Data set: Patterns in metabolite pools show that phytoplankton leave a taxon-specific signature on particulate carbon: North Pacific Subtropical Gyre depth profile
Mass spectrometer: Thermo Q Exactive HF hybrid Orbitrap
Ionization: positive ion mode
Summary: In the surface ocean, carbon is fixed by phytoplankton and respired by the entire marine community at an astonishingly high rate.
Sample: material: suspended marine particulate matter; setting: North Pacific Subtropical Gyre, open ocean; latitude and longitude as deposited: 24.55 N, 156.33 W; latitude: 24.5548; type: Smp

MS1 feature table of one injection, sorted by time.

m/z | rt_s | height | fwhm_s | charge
152.057 | 66 | 3.8e5 | 3 | -
306.081 | 66 | 1.7e5 | 2 | -
277.126 | 66 | 1.6e5 | 3 | -
181.128 | 66 | 1.3e5 | 2 | -
284.099 | 66 | 6.4e5 | 2 | 1
186.039 | 66 | 1.9e5 | 2 | -
165.065 | 66 | 1.2e5 | 2 | -
226.119 | 66 | 8.9e4 | 3 | -
126.006 | 66 | 8.0e4 | 42 | -
127.125 | 67 | 1.0e5 | 2 | -
144.048 | 67 | 8.9e4 | 2 | -
128.131 | 67 | 4.8e5 | 3 | -
173.130 | 67 | 1.7e5 | 2 | -
149.060 | 67 | 9.2e4 | 7 | -
244.855 | 67 | 4.5e4 | 2 | -
182.081 | 68 | 7.4e4 | 2 | -
131.049 | 68 | 7.0e4 | 2 | -
103.055 | 68 | 5.3e5 | 2 | -
210.051 | 68 | 1.1e5 | 2 | -
210.062 | 68 | 7.9e4 | 2 | -
199.119 | 68 | 4.6e4 | 3 | -
107.050 | 68 | 8.2e4 | 3 | -
153.077 | 68 | 7.3e4 | 3 | -
111.541 | 68 | 5.3e4 | 4 | -
119.086 | 68 | 5.1e4 | 7 | -
175.097 | 69 | 5.1e5 | 1 | -
141.047 | 69 | 3.6e5 | 1 | -
127.039 | 69 | 3.6e5 | 1 | -
127.050 | 69 | 3.2e5 | 2 | -
111.045 | 69 | 1.5e5 | 2 | -
131.070 | 69 | 1.3e5 | 4 | -
170.041 | 69 | 9.9e4 | 31 | -
144.066 | 69 | 9.6e4 | 14 | -
129.053 | 69 | 8.3e4 | 3 | -
142.087 | 69 | 7.9e4 | 3 | -
200.038 | 69 | 7.6e4 | 10 | -
174.527 | 69 | 6.9e4 | 21 | -
201.147 | 69 | 6.5e4 | 2 | -
160.097 | 69 | 5.5e4 | 6 | -
169.086 | 69 | 5.5e4 | 6 | -
193.974 | 69 | 4.9e4 | 9 | -
206.139 | 69 | 9.0e4 | 1 | -
155.070 | 69 | 5.2e4 | 11 | -
152.017 | 69 | 5.0e4 | 5 | -
247.115 | 69 | 1.6e5 | 2 | -
200.165 | 70 | 9.4e4 | 3 | -
162.078 | 70 | 2.7e5 | 2 | -
166.062 | 70 | 1.0e5 | 2 | -
188.165 | 70 | 7.8e4 | 2 | -
154.014 | 70 | 7.2e4 | 12 | -
197.154 | 71 | 4.5e4 | 3 | -
252.109 | 71 | 3.2e5 | 3 | -
305.121 | 71 | 1.0e5 | 2 | -
213.185 | 71 | 5.4e4 | 12 | -
336.860 | 71 | 5.1e4 | 6 | -
239.034 | 71 | 4.6e4 | 5 | -
247.956 | 71 | 4.3e4 | 3 | -
190.108 | 71 | 8.2e4 | 2 | -
322.188 | 71 | 6.9e4 | 3 | -
247.949 | 71 | 6.1e4 | 11 | -
129.979 | 71 | 5.3e4 | 16 | -
267.013 | 71 | 5.2e4 | 8 | -
187.094 | 72 | 2.9e5 | 3 | -
180.052 | 72 | 1.0e5 | 3 | -
198.062 | 72 | 8.3e4 | 3 | -
142.004 | 72 | 6.4e4 | 140 | -
364.118 | 72 | 4.9e4 | 4 | -
208.994 | 72 | 4.7e4 | 7 | -
182.068 | 72 | 3.1e5 | 2 | -
157.046 | 72 | 8.6e4 | 13 | -
137.998 | 72 | 4.7e4 | 4 | -
208.057 | 73 | 5.8e4 | 4 | -
203.139 | 73 | 4.7e4 | 2 | -
136.062 | 73 | 3.9e5 | 2 | -
275.075 | 73 | 1.1e5 | 2 | -
181.122 | 73 | 5.1e4 | 3 | -
176.868 | 73 | 4.7e4 | 3 | -
157.084 | 73 | 6.2e5 | 3 | -
137.046 | 73 | 4.6e5 | 3 | -
101.053 | 73 | 5.9e4 | 5 | -
174.871 | 73 | 4.3e4 | 4 | -
245.959 | 74 | 5.5e4 | 9 | -
232.830 | 74 | 5.2e4 | 7 | -
177.946 | 74 | 4.3e4 | 3 | -
223.058 | 74 | 6.4e4 | 2 | -
197.023 | 74 | 5.4e4 | 8 | -
227.201 | 74 | 4.5e4 | 4 | -
201.074 | 74 | 1.6e5 | 3 | -
101.097 | 74 | 5.9e4 | 134 | -
111.541 | 74 | 5.4e4 | 4 | -
217.007 | 74 | 4.6e4 | 2 | -
91.028 | 75 | 7.3e4 | 11 | -
177.996 | 75 | 4.2e4 | 6 | -
104.090 | 75 | 5.4e4 | 7 | -
175.072 | 75 | 5.3e4 | 11 | -
167.093 | 75 | 4.7e4 | 5 | -
196.126 | 75 | 3.8e5 | 1 | -
135.102 | 75 | 2.6e5 | 1 | -
127.050 | 75 | 2.2e5 | 8 | -
156.014 | 75 | 1.4e5 | 2 | -
201.147 | 75 | 9.3e4 | 6 | -
248.051 | 75 | 4.9e4 | 15 | -
162.002 | 75 | 4.5e4 | 8 | -
393.292 | 75 | 4.3e4 | 5 | -
136.062 | 76 | 5.5e5 | 2 | -
296.606 | 76 | 2.3e5 | 3 | -
223.118 | 76 | 1.1e5 | 5 | -
268.176 | 76 | 8.3e4 | 3 | -
171.025 | 76 | 5.3e4 | 14 | -
170.129 | 76 | 5.0e4 | 7 | -
163.076 | 76 | 4.8e4 | 9 | -
214.064 | 76 | 7.1e4 | 61 | -
214.115 | 76 | 6.4e4 | 25 | -
151.112 | 76 | 5.0e4 | 4 | -
160.097 | 76 | 4.8e4 | 10 | -
364.118 | 76 | 4.7e4 | 13 | -
271.919 | 76 | 4.4e4 | 6 | -
212.134 | 77 | 5.6e4 | 4 | -
114.074 | 77 | 4.5e4 | 5 | -
210.019 | 77 | 4.8e4 | 3 | -
136.062 | 78 | 4.0e5 | 4 | -
275.110 | 78 | 2.4e5 | 4 | -
183.099 | 78 | 1.6e5 | 3 | -
161.117 | 78 | 9.4e4 | 4 | -
155.993 | 78 | 5.7e4 | 3 | -
113.097 | 78 | 4.5e4 | 6 | -
256.176 | 78 | 1.9e5 | 3 | -
174.149 | 78 | 1.2e5 | 2 | -
125.096 | 78 | 1.0e5 | 71 | -
277.105 | 78 | 7.9e4 | 2 | -
284.207 | 79 | 5.4e5 | 3 | 1
178.059 | 79 | 5.9e4 | 14 | -
149.941 | 79 | 5.6e4 | 9 | -
238.130 | 79 | 4.9e4 | 5 | -
143.107 | 79 | 2.2e5 | 5 | -
122.037 | 79 | 1.8e5 | 3 | -
290.086 | 79 | 1.2e5 | 2 | -
162.087 | 79 | 4.4e4 | 4 | -
152.057 | 79 | 6.5e5 | 3 | -
268.104 | 79 | 3.1e5 | 2 | -
305.121 | 79 | 1.9e5 | 5 | -
197.154 | 79 | 4.7e4 | 6 | -
201.110 | 80 | 1.5e5 | 3 | -
193.013 | 80 | 1.0e5 | 3 | -
315.047 | 80 | 8.8e4 | 3 | -
287.110 | 80 | 7.1e4 | 3 | -
261.145 | 80 | 3.5e5 | 4 | -
311.124 | 80 | 1.9e5 | 4 | -
155.993 | 80 | 5.3e4 | 3 | -
114.074 | 80 | 5.2e4 | 2 | -
201.147 | 80 | 1.8e5 | 2 | -
231.121 | 80 | 9.8e4 | 3 | -
232.155 | 81 | 1.1e5 | 5 | -
321.152 | 81 | 6.5e4 | 3 | -
267.918 | 81 | 4.7e4 | 4 | -
204.160 | 81 | 7.1e4 | 2 | -
131.118 | 81 | 4.5e4 | 4 | -
133.086 | 82 | 5.4e4 | 6 | -
127.050 | 82 | 3.8e5 | 3 | -
226.137 | 82 | 6.0e4 | 2 | -
289.126 | 82 | 1.6e5 | 3 | -
174.064 | 82 | 1.1e5 | 2 | -
147.053 | 82 | 1.1e5 | 3 | -
178.073 | 82 | 8.2e4 | 2 | -
155.991 | 82 | 5.9e4 | 20 | -
171.063 | 82 | 4.9e4 | 17 | -
208.994 | 82 | 4.7e4 | 7 | -
208.057 | 82 | 4.6e4 | 12 | -
288.142 | 83 | 3.7e5 | 2 | -
266.160 | 83 | 1.7e5 | 2 | -
279.084 | 83 | 6.4e4 | 3 | -
125.071 | 83 | 3.0e5 | 158 | -
158.017 | 83 | 5.5e4 | 6 | -
120.085 | 83 | 4.3e4 | 2 | -
186.124 | 83 | 4.2e4 | 4 | -
237.124 | 83 | 6.1e4 | 4 | -
139.087 | 83 | 4.8e4 | 5 | -
167.068 | 84 | 5.0e4 | 10 | -
157.046 | 84 | 4.3e4 | 8 | -
136.062 | 84 | 5.7e5 | 3 | -
221.008 | 84 | 5.3e4 | 6 | -
137.988 | 84 | 4.5e4 | 9 | -
229.155 | 85 | 4.7e4 | 3 | -
213.185 | 85 | 4.4e4 | 3 | -
208.575 | 85 | 4.3e4 | 3 | -
229.658 | 85 | 6.1e4 | 2 | -
113.097 | 86 | 4.8e4 | 5 | -
208.191 | 86 | 4.5e4 | 8 | -
311.124 | 86 | 6.5e4 | 3 | -
144.138 | 86 | 4.4e4 | 5 | -
178.059 | 86 | 4.4e4 | 4 | -
126.990 | 86 | 4.3e4 | 4 | -
213.160 | 86 | 4.3e4 | 2 | -
365.727 | 86 | 4.7e4 | 2 | -
183.099 | 87 | 1.6e5 | 4 | -
161.117 | 87 | 8.2e4 | 4 | -
171.124 | 87 | 4.3e4 | 3 | -
267.918 | 87 | 4.6e4 | 3 | -
196.039 | 87 | 4.4e4 | 2 | -
174.527 | 87 | 4.4e4 | 2 | -
170.081 | 88 | 7.9e4 | 6 | -
230.060 | 88 | 7.2e4 | 2 | -
226.137 | 88 | 6.0e4 | 4 | -
246.037 | 88 | 4.7e4 | 1 | -
149.056 | 89 | 4.4e4 | 4 | -
253.119 | 89 | 6.1e4 | 5 | -
231.121 | 90 | 2.1e5 | 3 | -
204.137 | 90 | 7.6e4 | 3 | -
280.994 | 90 | 4.3e4 | 5 | -
229.155 | 90 | 5.9e4 | 3 | -
286.128 | 90 | 5.4e4 | 3 | -
139.123 | 90 | 4.9e4 | 1 | -
141.047 | 90 | 6.1e5 | 1 | -
127.039 | 90 | 6.0e5 | 1 | -
123.056 | 90 | 4.7e5 | 2 | -
127.050 | 90 | 2.1e5 | 3 | -
111.045 | 90 | 1.5e5 | 1 | -
124.040 | 90 | 1.2e5 | 3 | -
209.139 | 90 | 1.0e5 | 2 | -
133.086 | 90 | 1.0e5 | 3 | -
183.988 | 90 | 7.4e4 | 1 | -
138.055 | 90 | 7.1e4 | 27 | -
148.028 | 90 | 7.0e4 | 9 | -
123.081 | 90 | 6.8e4 | 8 | -
314.780 | 90 | 6.3e4 | 3 | -
163.075 | 90 | 5.5e4 | 146 | -
160.097 | 90 | 4.9e4 | 4 | -
129.128 | 90 | 4.5e4 | 9 | -
181.128 | 91 | 1.5e5 | 2 | -
227.201 | 91 | 4.8e4 | 10 | -
120.085 | 91 | 4.6e4 | 8 | -
223.108 | 91 | 9.3e4 | 4 | -
201.110 | 92 | 1.4e5 | 3 | -
110.522 | 92 | 1.4e5 | 8 | -
196.097 | 92 | 1.1e5 | 3 | -
167.549 | 92 | 5.5e4 | 10 | -
185.104 | 92 | 4.8e4 | 8 | -
171.077 | 92 | 4.4e4 | 14 | -
177.087 | 92 | 6.0e4 | 9 | -
196.083 | 92 | 1.0e5 | 2 | -
208.191 | 92 | 4.6e4 | 4 | -
127.050 | 93 | 1.6e5 | 3 | -
91.028 | 93 | 5.4e4 | 3 | -
231.171 | 93 | 1.4e5 | 6 | -
294.180 | 93 | 3.6e5 | 3 | 2
229.105 | 93 | 2.3e5 | 3 | -
303.105 | 93 | 1.3e5 | 7 | -
131.118 | 93 | 5.5e4 | 10 | -
150.052 | 93 | 5.5e4 | 24 | -
105.066 | 93 | 4.6e4 | 16 | -
186.124 | 93 | 4.6e4 | 7 | -
213.160 | 94 | 4.7e4 | 2 | -
171.099 | 94 | 2.4e5 | 3 | -
117.055 | 94 | 1.3e5 | 3 | -
245.100 | 94 | 5.6e4 | 3 | -
241.216 | 95 | 4.5e4 | 7 | -
260.002 | 95 | 4.4e4 | 5 | -
143.011 | 95 | 4.9e4 | 13 | -
122.045 | 95 | 4.3e4 | 9 | -
136.062 | 95 | 3.1e5 | 3 | -
99.045 | 96 | 2.7e5 | 5 | -
110.522 | 96 | 1.3e5 | 3 | -
310.186 | 96 | 1.2e5 | 4 | -
146.129 | 96 | 7.8e4 | 161 | -
204.136 | 96 | 7.6e4 | 3 | -
248.051 | 96 | 4.8e4 | 6 | -
157.029 | 96 | 4.5e4 | 6 | -
305.100 | 96 | 3.2e5 | 4 | -
153.049 | 96 | 9.0e4 | 4 | -
218.975 | 96 | 5.9e4 | 39 | -
249.134 | 96 | 6.1e5 | 3 | 1
216.096 | 96 | 1.5e5 | 28 | -
344.192 | 96 | 7.2e4 | 5 | -
161.081 | 96 | 5.8e4 | 3 | -
321.116 | 96 | 5.7e4 | 3 | -
328.197 | 96 | 5.6e4 | 3 | -
123.081 | 96 | 4.6e4 | 3 | -
127.050 | 97 | 1.6e5 | 2 | -
300.166 | 97 | 1.0e5 | 4 | -
311.108 | 97 | 7.2e4 | 3 | -
111.541 | 97 | 6.4e4 | 19 | -
364.118 | 97 | 5.2e4 | 7 | -
347.132 | 97 | 8.4e4 | 4 | -
110.522 | 97 | 1.5e5 | 4 | -
157.086 | 97 | 1.1e5 | 27 | -
136.074 | 97 | 7.5e4 | 5 | -
283.175 | 98 | 4.1e5 | 3 | -
300.202 | 98 | 3.2e5 | 3 | -
328.233 | 98 | 2.4e5 | 3 | -
222.624 | 98 | 5.2e4 | 8 | -
221.008 | 98 | 4.7e4 | 11 | -
237.124 | 98 | 8.4e4 | 5 | -
120.056 | 98 | 4.2e4 | 6 | -
319.137 | 99 | 1.5e5 | 3 | -
167.549 | 99 | 5.3e4 | 109 | -
183.989 | 99 | 6.8e4 | 11 | -
267.135 | 99 | 4.8e4 | 3 | -
349.147 | 99 | 8.6e4 | 6 | -
302.197 | 99 | 7.3e4 | 3 | -
249.674 | 99 | 5.8e4 | 3 | -
141.128 | 99 | 4.8e4 | 6 | -
180.575 | 100 | 1.5e5 | 6 | -
117.074 | 100 | 4.8e4 | 11 | -
127.050 | 100 | 1.6e5 | 3 | -
282.191 | 100 | 4.9e4 | 2 | -
123.056 | 100 | 2.4e5 | 4 | -
259.116 | 100 | 2.2e5 | 4 | -
219.123 | 100 | 5.2e4 | 3 | -
171.102 | 101 | 6.4e4 | 10 | -
281.150 | 101 | 5.6e4 | 5 | -
102.092 | 102 | 7.0e5 | 13 | -
213.110 | 102 | 7.7e4 | 4 | -
303.142 | 102 | 7.6e4 | 3 | -
129.128 | 102 | 4.7e4 | 63 | -
295.129 | 102 | 3.7e5 | 6 | 1
393.291 | 102 | 4.3e4 | 6 | -
110.522 | 102 | 1.4e5 | 4 | -
214.115 | 103 | 7.3e4 | 28 | -
127.050 | 103 | 1.6e5 | 1 | -
180.575 | 103 | 1.3e5 | 4 | -
157.086 | 103 | 9.6e4 | 6 | -
171.102 | 103 | 5.6e4 | 4 | -
173.081 | 103 | 4.2e4 | 5 | -
216.097 | 103 | 1.6e5 | 14 | -
204.136 | 104 | 2.2e5 | 3 | 2
213.282 | 104 | 4.4e4 | 6 | -
245.136 | 104 | 6.5e4 | 5 | -
127.050 | 105 | 1.5e5 | 2 | -
110.522 | 105 | 1.4e5 | 2 | -
134.064 | 105 | 1.1e5 | 7 | -
183.987 | 105 | 5.6e4 | 8 | -
152.057 | 106 | 4.2e4 | 9 | -
218.139 | 106 | 5.8e4 | 3 | -
171.102 | 106 | 5.6e4 | 1 | -
215.126 | 106 | 4.5e5 | 6 | 1
238.202 | 107 | 6.1e4 | 6 | -
114.074 | 107 | 5.8e5 | 4 | -
116.053 | 107 | 5.0e4 | 4 | -
193.144 | 107 | 9.4e4 | 6 | -
123.056 | 108 | 2.3e5 | 3 | -
111.541 | 108 | 5.6e4 | 2 | -
157.086 | 108 | 7.5e4 | 3 | -
171.102 | 109 | 6.3e4 | 3 | -
189.959 | 109 | 4.5e4 | 19 | -
144.138 | 110 | 5.8e4 | 6 | -
246.170 | 110 | 2.1e5 | 4 | -
157.086 | 110 | 7.1e4 | 2 | -
163.112 | 110 | 4.8e4 | 17 | -
180.575 | 110 | 1.0e5 | 3 | -
210.998 | 110 | 8.7e4 | 7 | -
167.034 | 110 | 8.2e4 | 8 | -
171.101 | 110 | 6.5e4 | 2 | -
167.068 | 110 | 6.3e4 | 5 | -
271.057 | 110 | 5.4e4 | 5 | -
110.522 | 111 | 1.8e5 | 8 | -
126.006 | 112 | 4.3e4 | 4 | -
293.190 | 112 | 1.0e5 | 5 | -
385.111 | 113 | 1.4e5 | 3 | -
407.093 | 113 | 7.3e4 | 3 | -
216.096 | 113 | 1.4e5 | 3 | -
180.575 | 113 | 9.9e4 | 2 | -
241.216 | 113 | 4.6e4 | 66 | -
194.104 | 113 | 4.2e4 | 3 | -
127.050 | 114 | 1.7e5 | 3 | -
157.086 | 114 | 9.2e4 | 5 | -
183.989 | 114 | 8.2e4 | 8 | -
175.097 | 114 | 6.4e4 | 9 | -
180.160 | 114 | 5.8e4 | 13 | -
325.140 | 115 | 5.5e4 | 4 | -
208.116 | 115 | 6.0e5 | 3 | 1
209.120 | 115 | 6.1e4 | 3 | -
213.160 | 115 | 4.4e4 | 16 | -
191.090 | 115 | 4.4e5 | 3 | 1
216.095 | 115 | 1.4e5 | 12 | -
259.115 | 115 | 1.3e5 | 3 | -
144.081 | 115 | 7.9e4 | 3 | -
275.147 | 115 | 7.6e4 | 4 | -
218.139 | 115 | 6.0e4 | 2 | -
146.060 | 116 | 1.4e5 | 4 | -
159.092 | 116 | 7.7e4 | 3 | -
130.065 | 116 | 6.2e4 | 4 | -
137.108 | 116 | 4.5e4 | 15 | -
187.119 | 116 | 4.3e4 | 38 | -
227.079 | 116 | 9.0e4 | 3 | -
132.081 | 116 | 5.3e4 | 3 | -
249.061 | 116 | 5.1e4 | 2 | -
99.513 | 116 | 4.3e4 | 9 | -
123.056 | 116 | 6.9e5 | 1 | -
111.045 | 116 | 4.2e5 | 1 | -
127.050 | 116 | 2.8e5 | 2 | -
98.061 | 116 | 2.4e5 | 144 | -
109.029 | 116 | 1.7e5 | 2 | -
124.040 | 116 | 1.7e5 | 1 | -
129.055 | 116 | 1.5e5 | 3 | -
139.076 | 116 | 1.4e5 | 116 | -
126.055 | 116 | 1.3e5 | 1 | -
183.102 | 116 | 1.2e5 | 18 | -
151.092 | 116 | 1.2e5 | 10 | -
112.040 | 116 | 9.5e4 | 9 | -
111.081 | 116 | 9.2e4 | 144 | -
